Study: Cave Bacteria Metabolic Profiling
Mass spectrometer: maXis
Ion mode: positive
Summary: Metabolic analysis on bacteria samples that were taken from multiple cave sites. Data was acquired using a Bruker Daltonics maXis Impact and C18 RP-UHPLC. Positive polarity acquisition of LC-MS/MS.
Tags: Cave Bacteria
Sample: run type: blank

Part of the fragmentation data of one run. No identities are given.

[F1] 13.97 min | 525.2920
(152.056, 8) (158.083, 8) (158.971, 8) (172.096, 8) (174.045, 9)
(186.109, 7) (227.056, 8) (229.002, 8) (233.977, 10) (254.072, 7)
(266.031, 8) (295.198, 9) (312.009, 8) (337.203, 15) (339.012, 7)
(341.079, 10) (483.819, 7) (525.288, 100)

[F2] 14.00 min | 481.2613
(123.118, 9) (144.060, 8) (148.103, 9) (158.100, 10) (172.096, 19)
(196.965, 12) (229.077, 9) (268.987, 8) (285.111, 9) (287.227, 9)
(291.911, 9) (332.061, 9) (352.152, 9) (370.966, 10) (378.055, 12)
(399.202, 10) (473.010, 9) (481.261, 100)

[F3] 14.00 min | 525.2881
(102.053, 12) (163.934, 11) (164.921, 12) (172.099, 13) (219.109, 13)
(221.082, 11) (263.961, 11) (264.914, 11) (269.989, 11) (274.986, 12)
(289.069, 11) (291.864, 12) (324.996, 11) (325.921, 11) (359.950, 15)
(390.308, 13) (465.805, 11) (525.286, 100)

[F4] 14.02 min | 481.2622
(87.041, 7) (107.088, 8) (126.091, 7) (158.079, 9) (172.906, 7)
(182.036, 8) (197.141, 7) (203.020, 7) (235.072, 8) (241.066, 7)
(243.138, 9) (254.093, 12) (268.110, 7) (281.054, 8) (301.181, 7)
(331.228, 7) (412.017, 7) (481.262, 100)

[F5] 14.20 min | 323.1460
(121.958, 9) (123.984, 9) (180.083, 11) (202.019, 11) (227.983, 9)
(231.151, 10) (251.126, 43) (252.130, 11) (257.069, 10) (260.016, 14)
(278.021, 10) (288.680, 9) (290.023, 10) (296.973, 10) (300.150, 9)
(303.140, 10) (308.033, 24) (323.144, 100)

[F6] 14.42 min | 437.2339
(119.082, 10) (125.020, 12) (169.030, 10) (169.054, 9) (177.005, 9)
(190.113, 9) (199.108, 9) (240.087, 9) (254.098, 11) (280.096, 9)
(295.119, 14) (324.193, 9) (349.281, 10) (364.672, 11) (371.038, 11)
(382.167, 10) (392.219, 9) (437.234, 100)

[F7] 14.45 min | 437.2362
(140.072, 15) (142.039, 14) (149.063, 13) (161.018, 14) (161.094, 12)
(168.039, 13) (172.102, 12) (177.014, 22) (177.126, 12) (188.085, 15)
(229.123, 14) (240.079, 12) (273.045, 14) (294.816, 15) (397.952, 13)
(400.212, 12) (415.843, 17) (437.235, 100)

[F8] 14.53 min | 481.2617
(143.093, 7) (182.895, 6) (186.111, 7) (187.134, 6) (194.085, 5)
(211.141, 6) (240.082, 6) (251.074, 8) (280.895, 6) (297.183, 7)
(301.181, 7) (309.286, 8) (312.992, 7) (333.243, 7) (417.973, 7)
(433.104, 6) (479.164, 6) (481.262, 100)

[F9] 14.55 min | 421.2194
(108.047, 10) (149.020, 9) (149.143, 11) (156.985, 10) (158.078, 12)
(173.097, 9) (184.890, 16) (188.041, 14) (197.066, 11) (273.212, 11)
(303.147, 11) (335.147, 10) (335.216, 10) (357.232, 10) (363.164, 11)
(364.262, 10) (374.269, 11) (421.217, 100)

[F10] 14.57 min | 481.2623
(107.921, 7) (163.146, 7) (172.091, 27) (184.887, 7) (212.092, 7)
(240.091, 10) (254.097, 9) (279.231, 7) (284.812, 7) (287.159, 7)
(293.159, 9) (343.218, 8) (359.237, 7) (387.181, 8) (408.112, 8)
(478.308, 7) (479.272, 7) (481.265, 100)

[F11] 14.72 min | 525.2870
(58.951, 5) (66.893, 5) (121.104, 5) (165.161, 5) (172.093, 9)
(184.889, 10) (247.093, 6) (249.109, 10) (261.235, 5) (291.226, 5)
(316.077, 6) (322.831, 6) (325.207, 5) (335.238, 5) (349.809, 6)
(386.821, 6) (522.601, 6) (525.287, 100)

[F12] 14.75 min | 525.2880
(109.117, 8) (131.091, 7) (165.084, 7) (172.099, 6) (225.158, 6)
(227.164, 6) (261.923, 7) (301.138, 12) (303.237, 7) (304.189, 7)
(316.017, 7) (341.207, 6) (385.286, 7) (417.376, 8) (522.607, 8)
(523.268, 6) (523.583, 7) (525.288, 100)

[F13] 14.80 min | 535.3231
(158.088, 12) (169.043, 11) (184.886, 15) (194.867, 10) (197.080, 11)
(213.086, 11) (225.106, 13) (233.126, 10) (254.099, 28) (290.222, 10)
(343.220, 11) (344.919, 10) (349.352, 12) (388.202, 10) (434.690, 12)
(464.232, 11) (533.454, 13) (535.323, 100)

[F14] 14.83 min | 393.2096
(102.013, 10) (134.096, 31) (135.105, 14) (137.056, 13) (149.022, 12)
(151.035, 9) (163.106, 10) (163.144, 9) (172.094, 22) (174.144, 15)
(184.885, 15) (221.105, 11) (251.084, 11) (287.270, 10) (327.225, 16)
(391.282, 10) (391.346, 10) (393.210, 100)

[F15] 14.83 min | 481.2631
(121.101, 5) (186.111, 5) (226.907, 6) (226.934, 5) (229.128, 6)
(241.081, 6) (243.122, 6) (250.313, 6) (254.098, 5) (263.192, 5)
(283.158, 6) (289.211, 5) (301.152, 6) (398.305, 5) (432.351, 5)
(441.353, 5) (479.238, 11) (481.261, 100)

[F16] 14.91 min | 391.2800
(121.101, 38) (134.095, 100) (137.131, 40) (149.022, 48) (159.076, 39)
(171.128, 45) (172.093, 65) (193.198, 38) (203.111, 43) (237.165, 38)
(257.094, 41) (301.201, 37) (321.236, 40) (322.238, 37) (389.257, 68)
(389.308, 96) (389.339, 51) (391.282, 76)

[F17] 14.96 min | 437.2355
(132.085, 7) (147.123, 8) (172.125, 7) (175.150, 7) (177.126, 6)
(184.883, 8) (184.933, 7) (192.039, 7) (197.991, 8) (242.039, 6)
(252.876, 6) (267.111, 7) (281.088, 6) (291.307, 7) (327.236, 7)
(373.351, 7) (417.474, 7) (437.236, 100)

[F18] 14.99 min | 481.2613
(107.086, 6) (143.112, 7) (162.910, 6) (163.106, 6) (172.095, 7)
(198.999, 6) (227.086, 7) (233.232, 6) (253.028, 6) (254.104, 9)
(285.824, 7) (292.109, 6) (311.149, 6) (345.226, 6) (401.167, 6)
(474.074, 6) (479.252, 12) (481.262, 100)

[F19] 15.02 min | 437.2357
(123.113, 7) (160.041, 8) (160.995, 6) (184.890, 20) (185.138, 7)
(186.890, 7) (189.010, 8) (221.135, 7) (232.080, 7) (233.089, 7)
(252.871, 11) (289.826, 7) (293.183, 7) (301.215, 6) (327.232, 6)
(339.195, 6) (393.232, 7) (437.232, 100)

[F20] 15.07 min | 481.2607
(142.056, 6) (142.953, 7) (158.075, 8) (164.928, 7) (173.123, 7)
(184.888, 9) (212.081, 8) (216.141, 8) (254.139, 7) (284.146, 7)
(284.967, 11) (345.200, 7) (363.071, 7) (443.321, 7) (457.260, 9)
(466.393, 6) (479.299, 6) (481.262, 100)

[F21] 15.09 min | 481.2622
(69.943, 9) (97.051, 10) (164.916, 14) (172.096, 19) (175.150, 9)
(184.889, 28) (186.113, 9) (226.149, 11) (240.079, 10) (243.076, 10)
(299.204, 8) (310.136, 8) (334.885, 9) (343.229, 9) (436.208, 8)
(443.424, 8) (479.499, 8) (481.262, 100)

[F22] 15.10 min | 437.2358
(72.903, 7) (148.019, 8) (148.987, 7) (172.090, 8) (184.888, 24)
(185.890, 14) (187.183, 9) (190.102, 9) (217.227, 7) (227.032, 8)
(238.062, 8) (243.944, 10) (252.882, 9) (267.141, 9) (322.920, 10)
(347.295, 9) (376.333, 7) (437.234, 100)

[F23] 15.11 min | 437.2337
(140.063, 8) (149.023, 9) (162.996, 9) (169.033, 9) (172.094, 13)
(184.888, 37) (185.896, 8) (221.185, 8) (226.969, 9) (227.209, 7)
(252.875, 18) (269.195, 8) (329.335, 8) (358.860, 8) (366.282, 8)
(434.339, 9) (435.174, 12) (437.234, 100)

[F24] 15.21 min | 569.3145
(48.029, 11) (128.833, 10) (149.099, 12) (158.963, 17) (184.892, 9)
(190.903, 10) (220.881, 10) (226.947, 15) (251.137, 10) (284.295, 10)
(306.813, 12) (350.806, 11) (379.200, 11) (389.441, 10) (511.401, 10)
(523.469, 10) (567.298, 14) (569.315, 100)

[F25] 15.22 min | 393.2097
(113.069, 8) (149.026, 27) (153.126, 7) (158.994, 7) (168.142, 7)
(173.013, 7) (184.887, 12) (185.011, 8) (188.087, 11) (192.075, 7)
(214.083, 7) (226.954, 7) (254.099, 6) (273.143, 11) (336.174, 9)
(391.287, 10) (391.312, 7) (393.209, 100)

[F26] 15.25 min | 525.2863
(123.118, 8) (151.074, 7) (184.890, 25) (216.916, 7) (250.838, 7)
(252.869, 22) (279.085, 8) (301.216, 9) (311.868, 7) (320.867, 8)
(321.158, 7) (337.177, 8) (347.830, 8) (360.908, 8) (388.876, 7)
(416.917, 7) (495.842, 8) (525.287, 100)

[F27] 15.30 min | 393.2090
(149.024, 11) (151.042, 14) (153.059, 11) (153.096, 15) (156.980, 11)
(159.084, 12) (163.072, 11) (174.063, 11) (184.898, 17) (185.891, 13)
(186.887, 12) (307.297, 11) (309.181, 13) (313.159, 13) (319.884, 11)
(345.310, 11) (347.224, 13) (393.211, 100)

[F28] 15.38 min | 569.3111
(159.131, 7) (184.886, 11) (193.955, 7) (226.069, 7) (233.071, 9)
(273.107, 8) (293.857, 7) (300.794, 7) (302.137, 8) (311.780, 8)
(313.157, 9) (391.129, 8) (397.849, 9) (511.261, 7) (521.302, 11)
(566.903, 8) (567.315, 7) (569.309, 100)

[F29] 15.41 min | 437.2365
(111.076, 10) (137.079, 8) (144.994, 8) (172.992, 8) (189.024, 9)
(199.003, 9) (201.023, 8) (220.213, 9) (221.102, 9) (240.251, 11)
(279.191, 8) (287.142, 9) (297.847, 10) (329.808, 9) (342.858, 8)
(368.328, 10) (397.901, 9) (437.235, 100)

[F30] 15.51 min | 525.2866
(128.958, 6) (142.938, 6) (184.884, 11) (242.939, 6) (281.935, 6)
(297.134, 6) (301.139, 6) (305.001, 5) (323.993, 6) (325.949, 6)
(330.841, 6) (332.159, 6) (346.789, 6) (376.731, 6) (380.812, 6)
(426.736, 5) (452.770, 6) (525.289, 100)

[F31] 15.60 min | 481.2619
(170.081, 7) (172.100, 11) (208.885, 7) (212.959, 8) (233.162, 8)
(242.060, 7) (246.800, 8) (249.122, 7) (255.100, 10) (278.886, 8)
(301.133, 7) (318.819, 7) (338.138, 7) (355.052, 7) (365.120, 8)
(456.189, 8) (475.387, 9) (481.261, 100)

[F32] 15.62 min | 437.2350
(128.958, 5) (135.005, 6) (136.011, 5) (146.956, 5) (172.094, 10)
(175.114, 6) (189.007, 6) (202.254, 6) (205.002, 6) (252.883, 5)
(256.824, 5) (300.037, 5) (301.109, 5) (373.255, 6) (374.870, 6)
(386.806, 6) (435.213, 5) (437.237, 100)

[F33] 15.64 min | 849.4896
(149.128, 8) (172.094, 10) (240.074, 12) (254.091, 9) (298.902, 9)
(299.259, 100) (300.261, 26) (303.164, 9) (313.345, 11) (323.142, 9)
(366.188, 9) (386.900, 9) (449.140, 9) (490.739, 10) (506.666, 9)
(532.780, 10) (545.718, 9) (611.750, 9)

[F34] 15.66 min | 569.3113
(139.021, 9) (158.080, 9) (172.100, 8) (230.985, 10) (254.101, 8)
(255.081, 9) (266.833, 8) (292.058, 8) (321.170, 12) (334.896, 11)
(338.292, 10) (339.946, 9) (357.033, 8) (423.802, 8) (490.739, 9)
(497.912, 9) (531.075, 9) (569.314, 100)

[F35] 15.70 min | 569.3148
(163.090, 10) (220.913, 12) (226.951, 12) (254.107, 19) (265.160, 10)
(283.148, 11) (288.012, 11) (301.019, 11) (310.991, 12) (321.843, 14)
(335.693, 11) (345.846, 11) (409.974, 13) (424.301, 11) (429.105, 12)
(555.705, 12) (567.349, 11) (569.315, 100)

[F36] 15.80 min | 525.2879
(105.039, 8) (202.005, 7) (210.951, 7) (234.902, 7) (246.866, 6)
(262.075, 7) (282.881, 11) (282.908, 7) (318.794, 7) (347.186, 7)
(382.809, 7) (406.031, 9) (438.499, 9) (478.674, 7) (487.740, 7)
(491.761, 7) (497.903, 7) (525.286, 100)

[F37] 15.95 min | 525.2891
(98.921, 14) (98.986, 12) (115.983, 13) (212.144, 12) (336.801, 13)
(338.931, 16) (350.845, 15) (392.330, 16) (395.328, 13) (399.373, 13)
(416.792, 12) (417.251, 14) (443.085, 13) (457.979, 16) (459.138, 15)
(500.287, 12) (508.744, 13) (525.287, 100)

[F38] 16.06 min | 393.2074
(105.030, 15) (173.013, 23) (174.084, 14) (180.882, 14) (188.093, 18)
(202.022, 15) (235.110, 15) (239.910, 15) (267.078, 18) (274.946, 16)
(281.852, 17) (287.914, 16) (304.852, 26) (307.135, 20) (311.156, 18)
(347.173, 18) (365.196, 18) (393.208, 100)

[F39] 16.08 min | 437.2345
(159.079, 10) (188.917, 9) (216.958, 12) (222.035, 9) (222.942, 13)
(228.893, 11) (241.303, 10) (248.898, 16) (250.941, 10) (279.846, 9)
(334.805, 9) (337.060, 11) (365.089, 10) (374.904, 10) (377.368, 9)
(387.831, 9) (389.885, 11) (437.235, 100)

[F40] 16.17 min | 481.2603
(162.006, 11) (210.924, 10) (214.917, 23) (232.928, 16) (248.901, 18)
(250.943, 17) (259.843, 9) (266.910, 15) (294.915, 9) (334.991, 12)
(351.894, 8) (364.799, 9) (370.181, 8) (387.287, 9) (395.150, 8)
(398.365, 9) (399.147, 8) (481.260, 100)

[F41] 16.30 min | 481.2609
(98.970, 10) (147.077, 9) (215.919, 9) (248.898, 12) (250.938, 12)
(277.093, 8) (297.350, 9) (325.928, 10) (326.201, 8) (333.007, 10)
(356.188, 11) (359.916, 10) (364.861, 9) (379.870, 9) (383.345, 9)
(412.267, 9) (428.331, 9) (481.262, 100)

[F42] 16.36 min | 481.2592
(194.953, 13) (214.915, 13) (232.929, 13) (238.936, 12) (248.899, 13)
(254.098, 13) (289.106, 15) (298.929, 12) (303.985, 13) (316.381, 12)
(325.286, 13) (354.865, 13) (357.442, 13) (358.314, 12) (396.348, 17)
(414.927, 14) (457.128, 13) (481.260, 100)

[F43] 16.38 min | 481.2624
(185.136, 11) (186.154, 11) (214.914, 12) (230.889, 13) (242.862, 11)
(248.871, 12) (272.920, 10) (280.935, 11) (287.833, 11) (316.079, 13)
(356.867, 11) (369.925, 11) (376.395, 11) (407.073, 10) (425.181, 10)
(426.268, 13) (428.977, 11) (481.262, 100)

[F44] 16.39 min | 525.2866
(174.908, 10) (204.891, 11) (211.176, 9) (238.916, 11) (305.102, 11)
(314.366, 9) (318.928, 10) (337.108, 10) (343.366, 11) (350.107, 10)
(370.847, 10) (374.808, 9) (437.957, 10) (450.260, 10) (452.161, 11)
(471.835, 10) (472.133, 12) (525.285, 100)

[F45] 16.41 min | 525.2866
(110.069, 15) (132.968, 19) (147.106, 12) (218.030, 12) (294.918, 11)
(317.202, 13) (349.248, 14) (360.870, 12) (378.380, 12) (385.852, 12)
(388.880, 16) (396.269, 14) (402.043, 11) (432.976, 11) (457.349, 11)
(459.132, 11) (465.050, 11) (525.287, 100)

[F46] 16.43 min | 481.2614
(140.996, 13) (159.104, 10) (170.966, 12) (172.095, 26) (205.099, 11)
(212.086, 12) (230.885, 16) (241.146, 11) (248.899, 12) (271.075, 15)
(281.038, 11) (315.060, 18) (321.864, 11) (329.353, 11) (393.204, 11)
(403.791, 14) (438.523, 11) (481.263, 100)

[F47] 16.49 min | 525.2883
(172.098, 12) (178.157, 13) (203.996, 15) (230.016, 15) (232.938, 13)
(277.047, 13) (302.003, 14) (311.791, 12) (342.972, 14) (388.872, 13)
(394.328, 13) (395.407, 12) (409.451, 14) (459.129, 16) (470.174, 13)
(480.079, 13) (499.278, 14) (525.289, 100)

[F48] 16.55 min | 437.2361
(98.972, 12) (141.956, 12) (172.092, 15) (199.973, 14) (219.957, 12)
(235.024, 16) (240.085, 18) (244.112, 18) (267.860, 12) (290.104, 12)
(307.935, 13) (311.166, 17) (347.349, 13) (363.158, 14) (375.308, 14)
(390.257, 12) (391.381, 12) (437.232, 100)

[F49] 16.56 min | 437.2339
(110.066, 13) (113.964, 14) (129.109, 16) (165.148, 13) (197.128, 14)
(202.898, 18) (208.067, 13) (214.071, 17) (230.886, 13) (234.129, 13)
(297.892, 13) (320.944, 14) (325.867, 14) (327.163, 15) (357.393, 13)
(384.319, 14) (413.907, 13) (437.235, 100)

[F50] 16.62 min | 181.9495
(95.970, 14) (96.959, 10) (97.967, 100) (98.962, 12) (100.932, 11)
(110.977, 11) (113.962, 17) (117.976, 19) (118.939, 18) (126.947, 10)
(126.973, 10) (135.092, 11) (140.961, 11) (141.957, 19) (142.962, 11)
(154.989, 11) (159.970, 13) (160.909, 11)

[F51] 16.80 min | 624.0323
(125.989, 2) (245.932, 2) (290.013, 2) (290.926, 2) (373.967, 2)
(393.967, 3) (413.978, 2) (415.974, 3) (455.986, 5) (457.984, 3)
(475.992, 4) (477.990, 7) (540.007, 19) (541.005, 4) (558.014, 4)
(559.016, 2) (622.029, 100) (624.029, 3)

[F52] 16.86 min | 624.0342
(289.941, 2) (291.937, 1) (331.955, 1) (371.970, 2) (393.967, 4)
(396.948, 2) (413.974, 4) (415.972, 3) (455.988, 4) (457.984, 2)
(475.992, 6) (477.988, 4) (540.007, 12) (541.010, 2) (558.017, 4)
(622.029, 100) (622.134, 2) (624.033, 2)

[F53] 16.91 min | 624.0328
(331.954, 4) (351.963, 2) (353.954, 3) (393.971, 4) (411.981, 2)
(413.975, 2) (455.986, 3) (456.989, 2) (457.983, 2) (475.995, 2)
(477.989, 6) (540.006, 17) (541.006, 3) (558.018, 7) (559.031, 2)
(622.029, 100) (622.120, 3) (624.036, 4)

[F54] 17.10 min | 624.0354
(274.935, 2) (289.942, 3) (290.923, 4) (291.934, 2) (331.954, 2)
(373.969, 2) (393.967, 6) (413.978, 3) (415.971, 2) (455.986, 5)
(475.990, 6) (477.989, 6) (540.007, 15) (541.012, 3) (558.015, 7)
(622.029, 100) (622.149, 2) (624.035, 2)

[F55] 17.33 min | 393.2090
(120.924, 5) (138.971, 4) (149.022, 6) (151.037, 4) (196.781, 3)
(198.976, 4) (207.967, 4) (261.068, 3) (276.838, 4) (287.125, 4)
(309.152, 6) (311.065, 5) (323.188, 4) (326.188, 4) (327.152, 5)
(329.178, 11) (347.184, 5) (393.209, 100)

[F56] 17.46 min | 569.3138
(99.056, 5) (101.032, 5) (172.095, 6) (193.131, 4) (210.999, 5)
(218.039, 4) (240.094, 4) (265.095, 4) (366.823, 4) (381.891, 4)
(401.485, 4) (437.022, 4) (443.483, 4) (451.024, 4) (466.238, 4)
(487.179, 4) (567.304, 5) (569.313, 100)

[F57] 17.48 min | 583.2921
(139.084, 14) (200.859, 16) (235.088, 14) (253.012, 17) (284.136, 14)
(289.938, 15) (332.953, 15) (338.909, 14) (353.216, 15) (415.859, 15)
(416.354, 15) (428.261, 16) (436.536, 15) (437.404, 16) (442.968, 16)
(497.836, 15) (563.860, 15) (583.290, 100)

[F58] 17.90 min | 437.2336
(98.982, 13) (172.096, 13) (179.073, 13) (184.028, 13) (204.021, 13)
(212.091, 15) (227.983, 12) (231.136, 12) (234.740, 14) (283.121, 13)
(286.190, 13) (295.205, 13) (354.165, 15) (377.267, 13) (389.092, 13)
(394.091, 13) (399.317, 12) (437.236, 100)

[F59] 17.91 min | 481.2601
(131.980, 7) (142.034, 7) (168.027, 6) (172.094, 16) (187.012, 7)
(209.906, 6) (231.021, 7) (239.088, 6) (247.084, 6) (264.823, 6)
(288.998, 8) (295.037, 6) (317.057, 7) (323.052, 9) (334.994, 6)
(338.028, 7) (417.925, 6) (481.261, 100)

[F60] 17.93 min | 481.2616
(153.052, 8) (172.095, 16) (184.984, 8) (192.102, 9) (215.070, 8)
(227.065, 8) (250.933, 8) (253.009, 9) (254.098, 11) (265.105, 9)
(275.124, 8) (313.390, 8) (333.090, 8) (377.889, 8) (381.953, 9)
(405.350, 8) (463.221, 9) (481.263, 100)

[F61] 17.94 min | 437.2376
(122.968, 13) (149.060, 10) (159.084, 11) (163.012, 10) (172.097, 17)
(182.028, 10) (183.118, 11) (184.020, 12) (197.102, 12) (269.032, 11)
(275.151, 12) (297.076, 10) (321.023, 11) (351.171, 10) (361.070, 11)
(362.053, 10) (381.332, 10) (437.236, 100)

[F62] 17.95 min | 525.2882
(101.991, 10) (132.893, 8) (161.129, 7) (172.102, 7) (239.879, 9)
(245.951, 9) (255.977, 8) (268.042, 7) (278.860, 8) (290.900, 7)
(301.112, 8) (320.197, 8) (354.966, 7) (462.794, 8) (465.038, 7)
(467.054, 7) (474.984, 8) (525.290, 100)

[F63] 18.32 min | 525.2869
(139.044, 7) (164.931, 9) (174.993, 9) (177.018, 7) (186.114, 7)
(190.999, 7) (211.072, 8) (249.108, 7) (301.141, 15) (301.191, 7)
(339.283, 8) (354.090, 8) (364.182, 9) (370.931, 9) (382.327, 7)
(397.120, 8) (523.273, 9) (525.287, 100)

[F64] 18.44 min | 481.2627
(120.080, 8) (168.086, 6) (172.097, 15) (186.109, 7) (191.030, 7)
(197.136, 7) (212.084, 6) (217.051, 11) (277.176, 6) (321.155, 7)
(343.146, 6) (363.390, 6) (381.201, 6) (395.071, 7) (429.142, 8)
(449.359, 6) (452.398, 7) (481.263, 100)

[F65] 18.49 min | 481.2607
(57.986, 8) (150.145, 9) (188.098, 8) (208.949, 10) (211.135, 9)
(240.110, 9) (254.098, 10) (254.123, 12) (287.146, 9) (302.158, 10)
(316.233, 10) (339.243, 9) (343.223, 10) (363.015, 9) (389.100, 10)
(392.228, 10) (415.239, 9) (481.264, 100)

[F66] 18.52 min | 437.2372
(134.020, 8) (137.129, 7) (145.100, 8) (169.036, 7) (172.090, 7)
(178.131, 7) (184.886, 11) (205.159, 7) (206.968, 8) (249.185, 7)
(296.190, 7) (317.212, 8) (367.029, 7) (383.829, 7) (386.196, 8)
(387.666, 7) (435.227, 12) (437.233, 100)

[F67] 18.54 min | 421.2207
(163.040, 11) (174.990, 8) (184.888, 8) (203.179, 8) (235.989, 7)
(305.276, 8) (310.123, 7) (337.269, 8) (340.085, 7) (349.330, 7)
(351.127, 8) (357.969, 8) (375.282, 7) (377.252, 7) (377.372, 8)
(402.327, 8) (419.275, 9) (421.219, 100)

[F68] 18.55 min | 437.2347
(134.055, 7) (148.062, 11) (156.085, 9) (161.134, 7) (177.015, 13)
(184.887, 8) (189.059, 7) (211.086, 7) (214.994, 7) (261.956, 7)
(289.194, 7) (375.370, 7) (379.216, 7) (389.351, 8) (402.231, 7)
(434.106, 8) (435.213, 7) (437.236, 100)

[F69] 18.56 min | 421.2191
(120.981, 10) (127.111, 10) (149.133, 11) (167.077, 10) (172.095, 11)
(177.074, 12) (213.130, 10) (226.063, 10) (231.965, 11) (254.983, 14)
(280.186, 10) (324.172, 11) (365.207, 11) (385.087, 10) (417.376, 11)
(419.267, 22) (419.307, 22) (421.220, 100)

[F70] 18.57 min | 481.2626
(75.887, 5) (131.070, 6) (156.080, 6) (158.078, 9) (165.000, 5)
(172.096, 12) (184.888, 8) (196.021, 6) (254.088, 5) (254.110, 5)
(256.104, 6) (319.227, 5) (335.191, 7) (344.218, 5) (364.102, 6)
(402.107, 5) (479.291, 5) (481.261, 100)

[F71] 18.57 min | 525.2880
(181.050, 6) (207.034, 8) (213.115, 7) (241.084, 6) (252.870, 7)
(254.093, 6) (287.156, 7) (301.142, 15) (322.810, 7) (325.813, 6)
(344.727, 7) (381.324, 14) (384.175, 6) (441.091, 7) (457.898, 9)
(464.737, 6) (479.374, 6) (525.288, 100)

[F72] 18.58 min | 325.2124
(144.093, 14) (149.024, 14) (165.102, 14) (168.086, 13) (184.898, 13)
(185.087, 21) (185.114, 14) (207.145, 15) (217.878, 16) (228.178, 13)
(251.128, 19) (263.889, 13) (278.024, 15) (291.158, 15) (317.733, 14)
(323.049, 13) (323.149, 25) (325.211, 100)

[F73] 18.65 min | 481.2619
(109.101, 6) (116.075, 6) (137.133, 5) (147.012, 5) (165.161, 6)
(172.096, 8) (218.915, 5) (254.095, 5) (263.093, 5) (273.262, 6)
(293.156, 5) (343.221, 5) (345.038, 5) (345.236, 7) (371.793, 8)
(417.848, 5) (478.304, 5) (481.261, 100)

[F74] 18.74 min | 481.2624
(47.940, 8) (93.067, 7) (148.094, 8) (158.075, 6) (172.096, 16)
(181.090, 7) (184.982, 8) (217.072, 7) (235.957, 6) (240.092, 7)
(241.887, 7) (343.221, 18) (377.360, 8) (410.179, 7) (415.171, 6)
(436.653, 7) (479.300, 9) (481.261, 100)
